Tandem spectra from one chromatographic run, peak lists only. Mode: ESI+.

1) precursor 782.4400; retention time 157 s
552.5970:2|488.6510:7|450.6611:2|448.6622:2|446.6636:2|436.6833:5|434.6868:20|432.6896:29|430.6922:19|428.6964:5|
390.7057:5|388.7086:3|386.7121:2|378.7221:3|376.7296:19|374.7317:44|372.7341:39|370.7388:13|318.7702:7|316.7740:25|
314.7763:39|312.7803:12|272.7914:8|270.7950:6|260.8126:10|258.8153:57|256.8182:100|254.8212:57

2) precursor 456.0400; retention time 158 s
368.0591:23|340.0306:8|325.2388:6|313.0157:7|309.0455:7|296.9879:8|294.0260:6|284.9860:9|281.0531:10|280.0086:28|
254.0061:100|252.9977:13|252.0503:8|237.0036:54|236.9656:7|227.9899:31|226.9828:8|226.0119:6|222.9873:56|209.9812:6|
182.9943:5

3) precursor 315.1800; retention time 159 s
313.1583:100|313.1228:7|227.0865:3|225.0400:7|217.9224:3|117.0690:4

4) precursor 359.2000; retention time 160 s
359.2003:100|357.2228:2|357.1845:43|313.1963:3

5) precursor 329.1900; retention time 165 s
329.1906:28|327.1748:6|285.0069:1|283.1491:1|268.9755:1|229.1034:1|176.9869:4|174.9910:9|116.9941:1|98.9838:100

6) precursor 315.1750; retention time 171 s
315.1744:100|313.1586:22|225.0415:11|163.0916:3|139.9633:3|102.1363:3|91.0573:4

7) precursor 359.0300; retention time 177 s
359.0252:18|357.1848:100|357.1501:8|285.0096:12|260.8490:9|120.0847:9

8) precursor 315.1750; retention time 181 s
315.1744:100|313.1595:21|255.1538:3|245.0556:3|225.0410:11|200.9927:4|159.9686:4|91.0573:6

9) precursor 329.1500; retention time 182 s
329.1532:10|327.1748:2|176.9879:4|174.9907:11|98.9837:100

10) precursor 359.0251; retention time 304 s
359.0259:27|342.9909:9|91.0572:100|73.0468:13|57.0702:5

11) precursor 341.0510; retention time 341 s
324.8946:3|286.0057:4|285.0070:24|278.9222:3|268.9750:3|102.0625:5|101.0593:11|93.0540:3|91.0571:100|73.0469:25|
59.0492:2

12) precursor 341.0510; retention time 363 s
303.0174:4|287.0044:4|286.0072:3|285.0070:17|268.9765:4|240.0404:2|161.9290:3|109.0681:3|102.0626:4|101.0592:14|
94.9030:2|92.0567:3|91.0571:100|73.0469:20|62.9917:2|59.0494:4

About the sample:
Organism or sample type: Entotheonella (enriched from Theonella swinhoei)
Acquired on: Q Exactive
Preparation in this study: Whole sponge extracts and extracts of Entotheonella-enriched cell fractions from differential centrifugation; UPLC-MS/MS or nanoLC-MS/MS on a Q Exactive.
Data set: Theonella swinhoei (yellow chemotype) and Entotheonella enriched cell fractions
